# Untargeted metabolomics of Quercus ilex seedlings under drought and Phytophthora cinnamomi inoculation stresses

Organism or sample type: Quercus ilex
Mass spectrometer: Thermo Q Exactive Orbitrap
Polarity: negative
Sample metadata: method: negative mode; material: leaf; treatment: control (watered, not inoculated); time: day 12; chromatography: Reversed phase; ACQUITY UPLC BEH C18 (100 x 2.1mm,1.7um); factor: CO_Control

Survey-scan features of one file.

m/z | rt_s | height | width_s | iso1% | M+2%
445.2444 | 477 | 3.0e7 | 3 | 23 | 4
577.2863 | 477 | 1.0e7 | 4 | 31 | 7
407.3013 | 478 | 2.1e7 | 4 | 22 | 4
130.9440 | 478 | 1.2e7 | 12 | - | -
475.2887 | 478 | 1.0e7 | 4 | 26 | 4
451.1972 | 479 | 1.2e7 | 3 | 26 | 5
130.9440 | 483 | 1.1e7 | 3 | - | -
113.9887 | 483 | 8.9e6 | 22 | - | -
242.1761 | 483 | 1.4e7 | 3 | 13 | -
130.9440 | 485 | 1.1e7 | 3 | - | -
113.9887 | 486 | 8.9e6 | 13 | - | -
695.4009 | 487 | 1.8e7 | 3 | 40 | 10
763.3884 | 487 | 9.4e6 | 3 | 42 | 11
445.2443 | 490 | 1.6e7 | 3 | 27 | 5
130.9440 | 490 | 1.2e7 | 4 | 1 | 1
841.4591 | 493 | 8.4e6 | 3 | 50 | 16
781.1772 | 493 | 9.4e6 | 5 | 45 | 13
559.2757 | 495 | 1.1e7 | 3 | 32 | 7
130.9440 | 498 | 1.1e7 | 4 | - | -
695.4011 | 502 | 4.2e7 | 3 | 41 | 11
763.3884 | 502 | 1.4e7 | 3 | 42 | 12
113.9887 | 504 | 9.3e6 | 10 | - | -
130.9440 | 506 | 1.2e7 | 8 | - | -
100.9335 | 507 | 2.2e7 | 48 | - | -
130.9440 | 509 | 1.2e7 | 3 | - | -
445.2442 | 509 | 8.7e6 | 3 | 25 | -
130.9440 | 511 | 1.3e7 | 3 | - | -
100.9335 | 511 | 2.3e7 | 6 | - | -
130.9440 | 513 | 1.3e7 | 3 | - | -
551.3434 | 514 | 1.1e7 | 3 | 28 | -
823.1880 | 516 | 1.4e7 | 3 | 48 | 14
130.9440 | 517 | 1.3e7 | 1 | - | -
100.9335 | 518 | 2.2e7 | 3 | - | -
100.9335 | 520 | 2.3e7 | 2 | - | -
130.9440 | 521 | 1.4e7 | 3 | - | -
100.9335 | 522 | 2.4e7 | 2 | - | -
130.9440 | 522 | 1.4e7 | 1 | - | -
116.9284 | 523 | 2.3e7 | 188 | - | -
130.9440 | 523 | 1.4e7 | 3 | - | -
823.1879 | 525 | 1.2e7 | 3 | 49 | 15
577.2863 | 526 | 1.5e7 | 3 | 29 | 7
96.9695 | 528 | 2.3e7 | 22 | - | -
130.9440 | 529 | 1.5e7 | 4 | - | -
113.9887 | 529 | 9.6e6 | 16 | - | -
100.9335 | 532 | 2.7e7 | 5 | - | -
113.9888 | 533 | 9.9e6 | 3 | - | -
130.9441 | 533 | 1.7e7 | 3 | - | -
100.9335 | 534 | 2.8e7 | 2 | - | -
839.4435 | 535 | 9.8e6 | 3 | 49 | -
113.9888 | 536 | 9.4e6 | 3 | - | -
841.4599 | 538 | 6.4e7 | 3 | 49 | 15
909.4468 | 538 | 1.6e7 | 3 | 52 | 17
113.9888 | 541 | 9.1e6 | 3 | - | -
130.9441 | 541 | 1.3e7 | 7 | 1 | -
839.4436 | 542 | 8.2e6 | 2 | 47 | -
384.9351 | 542 | 1.1e7 | 107 | - | -
841.4599 | 543 | 6.4e7 | 3 | 47 | 14
909.4468 | 543 | 1.6e7 | 3 | 51 | 15
248.9604 | 543 | 1.4e8 | 15 | 4 | 1
559.2758 | 545 | 1.9e7 | 3 | 30 | -
394.2960 | 545 | 1.5e7 | 3 | 26 | 4
113.9888 | 546 | 9.7e6 | 5 | - | -
561.2919 | 546 | 9.3e6 | 5 | 31 | 7
130.9441 | 547 | 1.3e7 | 4 | - | -
695.4008 | 547 | 9.4e6 | 3 | 46 | 11
100.9335 | 549 | 2.7e7 | 2 | - | -
113.9887 | 549 | 9.6e6 | 2 | - | -
130.9440 | 550 | 1.6e7 | 8 | - | -
96.9696 | 550 | 2.1e7 | 2 | - | -
100.9335 | 551 | 2.8e7 | 6 | - | -
113.9887 | 551 | 1.0e7 | 8 | - | -
695.4008 | 552 | 9.7e6 | 3 | 41 | 10
100.9335 | 557 | 3.0e7 | 2 | - | -
130.9440 | 557 | 1.7e7 | 3 | - | -
100.9335 | 558 | 3.0e7 | 3 | - | -
96.9696 | 558 | 2.0e7 | 2 | - | -
130.9440 | 559 | 1.6e7 | 4 | - | -
113.9887 | 564 | 9.8e6 | 4 | - | -
113.9887 | 566 | 9.4e6 | 1 | - | -
130.9440 | 567 | 1.6e7 | 1 | - | -
100.9335 | 567 | 2.9e7 | 2 | - | -
130.9441 | 568 | 1.6e7 | 2 | - | -
100.9335 | 571 | 3.0e7 | 7 | - | -
130.9440 | 571 | 1.6e7 | 2 | - | -
113.9887 | 576 | 9.9e6 | 10 | - | -
112.9855 | 578 | 4.5e8 | 150 | 2 | -
130.9440 | 581 | 1.7e7 | 3 | - | -
113.9887 | 581 | 9.7e6 | 3 | - | -
100.9335 | 582 | 3.0e7 | 3 | - | -
293.2122 | 582 | 1.7e7 | 3 | 18 | 2
113.9887 | 586 | 9.6e6 | 3 | - | -
100.9335 | 588 | 3.3e7 | 3 | - | -
130.9440 | 588 | 1.8e7 | 3 | - | -
297.1527 | 589 | 1.3e7 | 5 | 17 | 4
100.9335 | 594 | 3.1e7 | 6 | - | -
113.9887 | 594 | 1.0e7 | 13 | - | -
130.9440 | 594 | 1.8e7 | 4 | - | -
130.9440 | 597 | 1.8e7 | 3 | - | -
130.9440 | 599 | 1.7e7 | 1 | - | -
100.9335 | 600 | 3.1e7 | 6 | - | -
721.3651 | 601 | 3.2e7 | 2 | 38 | 10
130.9440 | 601 | 1.8e7 | 5 | - | -
113.9887 | 601 | 1.0e7 | 5 | - | -
100.9335 | 603 | 3.2e7 | 2 | - | -
265.1479 | 604 | 6.5e7 | 2 | 13 | 4
100.9335 | 604 | 3.3e7 | 2 | - | -
100.9335 | 606 | 3.2e7 | 2 | 0 | -
130.9440 | 606 | 1.9e7 | 3 | - | -
721.3650 | 606 | 2.3e7 | 2 | 40 | 10
113.9887 | 606 | 9.9e6 | 11 | - | -
297.2433 | 607 | 9.5e6 | 2 | 20 | 2
311.1685 | 609 | 2.0e7 | 13 | 18 | 4
559.3124 | 610 | 5.8e7 | 2 | 31 | 6
627.2997 | 610 | 1.4e7 | 2 | 33 | 6
100.9335 | 612 | 3.3e7 | 4 | - | -
100.9335 | 613 | 3.3e7 | 2 | - | -
130.9440 | 614 | 2.0e7 | 7 | - | -
559.3124 | 615 | 5.7e7 | 2 | 31 | 6
627.2996 | 615 | 1.3e7 | 2 | 32 | 8
485.2756 | 617 | 1.0e7 | 5 | 27 | 5
113.9887 | 617 | 9.7e6 | 2 | - | -
100.9335 | 618 | 3.1e7 | 2 | - | -
100.9335 | 621 | 3.4e7 | 12 | - | -
130.9440 | 621 | 1.9e7 | 7 | - | -
130.9440 | 623 | 1.8e7 | 1 | - | -
309.1741 | 623 | 1.9e7 | 3 | 15 | 2
113.9887 | 625 | 1.0e7 | 12 | - | -
325.1842 | 627 | 7.9e7 | 14 | 19 | 4
130.9440 | 627 | 1.8e7 | 1 | - | -
311.1685 | 627 | 1.6e7 | 6 | 19 | 5
130.9440 | 628 | 1.9e7 | 2 | - | -
113.9887 | 631 | 9.8e6 | 4 | - | -
100.9335 | 632 | 3.4e7 | 2 | - | -
353.2001 | 632 | 1.1e7 | 3 | 18 | 4
113.9887 | 634 | 9.9e6 | 11 | - | -
100.9335 | 635 | 3.2e7 | 3 | - | -
455.3529 | 637 | 1.2e7 | 2 | 31 | 5
130.9441 | 638 | 1.8e7 | 3 | - | -
100.9335 | 639 | 3.3e7 | 5 | - | -
130.9441 | 639 | 1.9e7 | 4 | - | -
130.9441 | 646 | 1.8e7 | 4 | - | -
100.9335 | 646 | 3.2e7 | 7 | - | -
113.9887 | 648 | 1.0e7 | 12 | - | -
96.9696 | 649 | 2.0e7 | 2 | - | -
130.9440 | 652 | 1.9e7 | 2 | - | -
100.9335 | 653 | 3.3e7 | 3 | - | -
481.2572 | 653 | 1.4e7 | 3 | 25 | 4
293.1793 | 654 | 1.9e7 | 3 | 15 | 5
130.9441 | 654 | 1.8e7 | 2 | - | -
130.9440 | 655 | 1.8e7 | 6 | - | -
100.9335 | 661 | 3.2e7 | 4 | - | -
130.9440 | 663 | 1.7e7 | 3 | - | -
481.2572 | 664 | 1.1e7 | 3 | 23 | 5
100.9335 | 665 | 3.1e7 | 3 | - | -
130.9441 | 666 | 1.7e7 | 2 | - | -
130.9441 | 668 | 1.7e7 | 4 | - | -
100.9335 | 669 | 3.0e7 | 5 | - | -
113.9888 | 669 | 8.2e6 | 64 | - | -
130.9441 | 672 | 1.5e7 | 4 | - | -
100.9335 | 672 | 2.9e7 | 5 | - | -
96.9695 | 674 | 2.3e7 | 9 | - | -
130.9441 | 676 | 1.5e7 | 3 | - | -
130.9441 | 679 | 1.5e7 | 2 | - | -
130.9441 | 683 | 1.4e7 | 2 | - | -
130.9440 | 688 | 1.4e7 | 4 | - | -
96.9695 | 693 | 2.8e7 | 3 | - | -
130.9441 | 693 | 1.3e7 | 2 | - | -
130.9441 | 694 | 1.4e7 | 1 | - | -
96.9696 | 696 | 2.8e7 | 1 | - | -
130.9441 | 697 | 1.3e7 | 3 | - | -
96.9695 | 701 | 2.9e7 | 6 | - | -
96.9695 | 703 | 2.9e7 | 2 | - | -
100.9335 | 705 | 2.4e7 | 3 | - | -
96.9695 | 706 | 3.0e7 | 1 | - | -
100.9335 | 706 | 2.4e7 | 2 | - | -
96.9696 | 708 | 3.2e7 | 5 | - | -
100.9335 | 708 | 2.4e7 | 1 | - | -
130.9441 | 710 | 1.3e7 | 5 | - | -
96.9695 | 713 | 3.1e7 | 4 | - | -
100.9335 | 713 | 2.2e7 | 2 | - | -
100.9335 | 714 | 2.3e7 | 2 | - | -
100.9335 | 716 | 2.3e7 | 4 | - | -
130.9441 | 716 | 1.3e7 | 4 | - | -
96.9695 | 718 | 3.3e7 | 6 | - | -
130.9441 | 722 | 1.2e7 | 1 | - | -
100.9335 | 722 | 2.2e7 | 2 | 0 | -
96.9695 | 722 | 3.4e7 | 4 | - | -
96.9695 | 725 | 3.6e7 | 7 | - | -
316.9477 | 725 | 1.9e7 | 155 | - | -
100.9335 | 729 | 2.3e7 | 6 | - | -
130.9441 | 729 | 1.4e7 | 10 | - | -
96.9695 | 732 | 3.7e7 | 3 | - | -
96.9695 | 735 | 3.7e7 | 6 | - | -
130.9441 | 737 | 1.2e7 | 7 | 2 | -
130.9441 | 740 | 1.2e7 | 6 | - | -
100.9335 | 741 | 2.0e7 | 46 | - | -
96.9695 | 744 | 4.2e7 | 8 | - | -
130.9440 | 746 | 1.1e7 | 2 | - | -
96.9695 | 748 | 3.9e7 | 4 | - | -
96.9695 | 752 | 4.1e7 | 5 | - | -
